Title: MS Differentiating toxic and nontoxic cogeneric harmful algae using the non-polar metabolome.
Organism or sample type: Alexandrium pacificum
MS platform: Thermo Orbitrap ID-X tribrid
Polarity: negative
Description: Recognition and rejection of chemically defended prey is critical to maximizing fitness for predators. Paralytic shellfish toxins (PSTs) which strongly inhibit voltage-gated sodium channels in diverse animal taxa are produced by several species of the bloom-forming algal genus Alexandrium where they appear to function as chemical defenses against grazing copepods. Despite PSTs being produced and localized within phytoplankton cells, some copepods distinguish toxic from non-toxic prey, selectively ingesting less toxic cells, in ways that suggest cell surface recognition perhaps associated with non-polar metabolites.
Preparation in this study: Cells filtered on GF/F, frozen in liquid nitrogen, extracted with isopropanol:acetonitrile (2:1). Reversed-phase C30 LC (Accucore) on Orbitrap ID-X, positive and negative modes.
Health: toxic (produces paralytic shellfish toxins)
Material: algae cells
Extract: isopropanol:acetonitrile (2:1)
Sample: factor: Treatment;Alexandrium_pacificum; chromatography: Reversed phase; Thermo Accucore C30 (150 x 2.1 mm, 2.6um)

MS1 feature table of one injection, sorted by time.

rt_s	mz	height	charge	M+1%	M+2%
278	707.558	1.7e6	1	45	14
278	798.610	4.9e5	1	43	-
278	742.563	2.7e5	1	46	-
278	844.571	9.0e5	1	50	-
278	774.529	5.1e5	-	-	-
278	842.555	4.2e5	1	51	-
278	879.578	2.4e5	-	-	-
278	650.536	2.3e5	-	-	-
279	727.496	2.9e5	1	73	-
279	833.579	1.3e6	1	48	16
279	499.430	2.4e5	-	-	-
279	703.496	2.1e5	-	-	-
279	894.749	1.9e5	-	-	-
280	644.493	1.2e6	1	37	-
280	702.508	5.6e5	-	-	-
280	803.528	4.7e5	1	54	-
280	824.553	3.6e5	1	58	-
281	666.531	1.4e6	1	54	-
281	719.519	4.0e5	1	51	-
281	1311.081	2.0e5	1	82	-
282	716.508	1.6e6	1	35	-
282	762.498	1.4e6	1	57	-
282	743.532	2.4e5	-	-	-
282	751.693	2.1e5	-	-	-
283	602.515	1.5e6	1	40	10
283	665.511	4.9e5	1	42	-
283	566.478	2.2e5	-	-	-
283	497.433	2.0e5	-	-	-
283	733.574	1.2e6	1	61	16
283	600.453	8.0e5	1	22	107
283	692.547	5.5e5	1	59	-
283	1097.880	3.6e5	1	71	-
283	931.761	1.9e5	-	-	-
284	673.614	3.6e5	1	57	-
284	669.436	2.9e5	-	-	-
285	745.535	9.2e5	1	53	-
285	1214.005	3.1e5	-	-	-
285	829.522	2.8e5	-	-	-
285	565.456	2.3e5	-	-	-
286	487.441	1.0e6	1	33	36
286	611.446	9.0e5	1	37	-
286	578.559	3.7e5	-	-	-
286	975.944	2.9e5	1	78	-
287	799.558	1.3e6	1	46	15
287	924.658	5.6e5	1	72	-
287	855.537	4.8e5	1	61	-
287	1240.021	3.8e5	1	64	-
287	681.631	3.0e5	-	-	-
287	1161.977	2.8e5	1	71	-
287	654.531	2.7e5	-	-	-
287	627.464	2.4e5	-	-	-
287	963.627	2.2e5	-	-	-
287	1015.975	2.0e5	-	-	-
287	231.932	1.9e5	-	-	-
287	579.572	1.9e5	-	-	-
287	771.551	5.8e5	1	54	-
287	738.670	3.3e5	-	-	-
287	830.592	3.0e5	1	56	-
287	759.687	2.9e5	-	-	-
287	747.614	2.1e5	-	-	-
288	817.729	4.6e5	-	-	-
288	752.516	3.9e5	-	-	-
288	945.934	3.2e5	1	77	-
288	807.708	3.0e5	-	-	-
288	1124.661	2.6e5	1	72	-
288	765.698	2.0e5	1	77	-
289	493.463	1.2e6	1	41	-
289	753.512	1.1e6	1	60	14
289	684.524	7.0e5	1	39	-
289	589.556	5.1e5	1	46	-
289	676.484	4.7e5	-	-	-
289	734.675	4.2e5	-	-	-
289	653.500	3.5e5	1	41	-
289	821.724	3.0e5	-	-	-
289	709.505	2.9e5	-	-	-
289	779.713	2.2e5	-	-	-
289	705.640	1.7e6	-	-	-
289	650.617	1.4e6	1	21	-
289	769.547	5.1e5	1	38	-
289	975.955	4.7e5	1	80	-
289	567.510	3.5e5	-	-	-
289	173.435	3.4e5	-	-	-
289	739.601	3.4e5	1	57	-
289	1044.043	2.7e5	1	45	-
289	746.675	2.6e5	-	-	-
289	820.317	2.2e5	-	-	-
289	707.647	2.2e5	-	-	-
290	593.587	5.4e5	1	47	-
290	843.527	2.9e5	-	-	-
290	636.520	2.8e5	-	-	-
290	821.546	1.7e6	1	46	13
290	566.478	1.0e6	1	41	-
290	755.596	4.7e5	1	41	-
290	779.547	3.3e5	-	-	-
290	651.629	2.6e5	-	-	-
290	842.556	2.6e5	1	49	-
290	581.457	1.9e5	-	-	-
290	889.545	1.9e5	-	-	-
291	791.652	1.2e6	1	57	-
291	844.571	4.6e5	1	57	-
291	513.457	2.2e5	-	-	-
291	549.490	1.2e6	1	48	-
291	689.500	3.2e5	1	42	-
291	425.400	2.9e5	-	-	-
292	703.496	1.4e6	1	46	-
292	702.500	4.0e5	-	-	-
292	729.531	2.0e5	-	-	-
293	845.688	2.7e5	1	76	-
294	903.582	2.5e5	1	50	-
294	355.019	1.9e5	-	-	-
294	773.557	1.9e5	1	57	-
295	606.510	2.0e5	-	-	-
295	750.529	9.1e5	1	42	-
295	1107.703	3.8e5	1	64	23
295	625.552	2.6e5	-	-	-
296	776.545	1.5e6	1	45	12
296	810.276	6.1e5	1	38	-
297	159.975	4.5e5	-	-	-
297	739.516	3.9e5	1	40	-
297	624.521	2.5e5	-	-	-
297	622.505	2.5e5	-	-	-
297	653.480	1.5e6	1	39	-
297	991.631	5.2e5	1	79	25
297	652.484	3.3e5	-	-	-
297	627.464	2.0e5	-	-	-
298	843.672	1.9e5	-	-	-
299	791.652	4.8e5	-	-	-
299	855.537	3.5e5	1	47	-
300	580.494	8.0e5	1	48	-
300	703.563	3.5e5	1	48	-
300	1765.951	1.9e5	-	-	-
300	523.486	8.0e5	1	37	-
302	563.504	1.5e6	1	38	-
302	680.628	9.0e5	-	-	-
302	753.512	5.9e5	1	55	-
302	755.596	2.9e5	1	60	-
302	674.536	2.7e5	-	-	-
302	173.435	2.1e5	-	-	-
302	740.605	2.1e5	-	-	-
303	988.710	4.8e5	1	67	-
303	666.649	2.2e5	-	-	-
303	727.496	7.6e5	1	48	-
303	508.483	3.2e5	-	-	-
303	760.691	2.3e5	-	-	-
303	726.500	2.2e5	-	-	-
304	675.629	9.4e5	-	-	-
304	662.617	8.9e5	-	-	-
304	702.500	5.7e5	-	-	-
304	814.560	2.9e5	1	72	-
304	655.515	2.8e5	-	-	-
304	439.416	2.2e5	-	-	-
304	695.647	2.1e5	-	-	-
304	787.682	2.0e5	-	-	-
304	565.511	1.9e5	-	-	-
305	681.531	4.0e5	1	40	-
305	677.584	3.9e5	1	57	-
305	821.724	2.7e5	-	-	-
305	493.463	5.4e5	-	-	-
306	818.592	4.5e5	1	51	-
306	608.606	3.1e5	-	-	-
306	716.524	2.6e5	-	-	-
306	698.540	2.5e5	-	-	-
306	972.715	2.2e5	1	70	-
306	801.565	1.3e6	1	47	12
306	703.599	3.2e5	1	40	-
306	1005.683	2.7e5	1	64	-
306	1227.670	2.5e5	-	-	-
307	1173.292	5.8e5	1	117	91
307	640.487	2.2e5	-	-	-
307	649.454	1.2e6	1	34	14
307	994.650	2.5e5	-	-	-
308	844.607	4.3e5	1	54	-
308	729.512	3.3e5	-	-	-
308	789.625	2.1e5	1	66	-
309	779.652	7.6e5	1	53	15
310	833.651	1.9e5	-	-	-
311	805.668	1.4e6	1	48	-
311	660.488	3.6e5	1	50	-
312	821.724	3.5e5	-	-	-
312	1228.674	2.5e5	-	-	-
312	785.566	7.7e5	1	52	-
312	653.480	4.0e5	1	44	-
313	753.555	3.4e5	1	48	-
313	627.464	3.2e5	-	-	-
313	1436.166	3.0e5	1	79	-
313	749.534	5.9e5	1	53	-
314	509.495	1.1e6	1	40	-
314	706.644	7.9e5	-	-	-
314	642.531	7.5e5	1	36	-
314	639.484	6.2e5	-	-	-
314	695.503	4.5e5	1	45	-
314	892.770	2.9e5	-	-	-
314	641.564	2.8e5	1	52	-
315	571.497	5.4e5	1	35	40
315	731.594	4.2e5	1	56	45
315	549.527	3.9e5	-	-	-
315	792.717	3.8e5	-	-	-
315	834.728	3.7e5	-	-	-
315	636.565	3.5e5	-	-	-
315	779.677	3.4e5	-	-	-
